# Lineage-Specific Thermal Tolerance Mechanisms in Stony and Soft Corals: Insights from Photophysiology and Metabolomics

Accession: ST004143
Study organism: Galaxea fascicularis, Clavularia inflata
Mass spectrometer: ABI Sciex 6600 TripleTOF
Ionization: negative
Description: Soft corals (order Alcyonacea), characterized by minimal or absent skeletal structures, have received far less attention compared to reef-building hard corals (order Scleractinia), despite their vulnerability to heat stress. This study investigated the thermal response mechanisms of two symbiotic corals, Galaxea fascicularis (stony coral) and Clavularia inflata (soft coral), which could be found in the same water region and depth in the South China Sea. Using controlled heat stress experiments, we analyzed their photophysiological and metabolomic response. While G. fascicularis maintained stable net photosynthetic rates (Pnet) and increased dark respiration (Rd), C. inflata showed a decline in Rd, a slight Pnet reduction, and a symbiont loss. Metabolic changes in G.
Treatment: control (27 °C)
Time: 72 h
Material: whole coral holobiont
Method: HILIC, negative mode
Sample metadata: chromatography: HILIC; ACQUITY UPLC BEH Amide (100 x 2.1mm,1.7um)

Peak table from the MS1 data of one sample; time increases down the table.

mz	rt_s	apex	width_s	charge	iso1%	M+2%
188.025	107	2.2e3	13	-	-	-
844.600	108	2.4e4	9	-	-	-
594.286	108	2.2e4	5	1	40	-
596.300	108	1.8e4	5	-	-	-
292.065	108	1.2e4	11	-	-	-
251.050	108	1.1e4	12	1	22	-
895.647	108	1.1e4	5	-	-	-
893.623	108	8.6e3	4	-	-	-
319.225	108	7.7e3	3	-	-	-
765.521	108	4.4e3	8	-	-	-
259.060	108	4.1e3	12	-	-	-
1042.565	108	3.6e3	20	-	-	-
832.591	109	3.0e4	11	1	48	36
524.271	109	1.6e4	28	-	-	-
900.628	109	1.6e4	8	1	51	-
956.537	109	1.4e4	32	-	-	-
881.632	109	9.6e3	7	-	-	-
892.603	109	9.3e3	4	-	-	-
350.204	109	5.0e3	4	-	-	-
961.573	109	3.4e3	32	-	-	-
248.076	109	2.8e3	5	-	-	-
413.178	109	2.7e3	5	-	-	-
842.625	109	3.2e4	6	1	55	-
818.581	109	3.2e4	10	1	48	41
886.618	109	2.0e4	6	1	50	24
221.065	109	1.2e4	14	-	-	-
878.613	109	9.7e3	8	-	-	-
879.615	109	9.0e3	7	-	-	-
188.055	109	5.2e3	8	-	-	-
815.597	109	4.0e3	3	-	-	-
890.584	109	3.1e3	6	-	-	-
922.610	109	2.7e3	6	-	-	-
984.578	109	2.7e3	10	-	-	-
331.189	109	2.2e3	3	-	-	-
323.183	110	8.1e3	7	-	-	-
883.647	110	6.7e3	8	-	-	-
84.009	110	4.0e3	20	-	-	-
325.192	110	2.6e3	9	-	-	-
1060.549	110	2.0e3	5	-	-	-
168.014	111	9.3e3	11	-	-	-
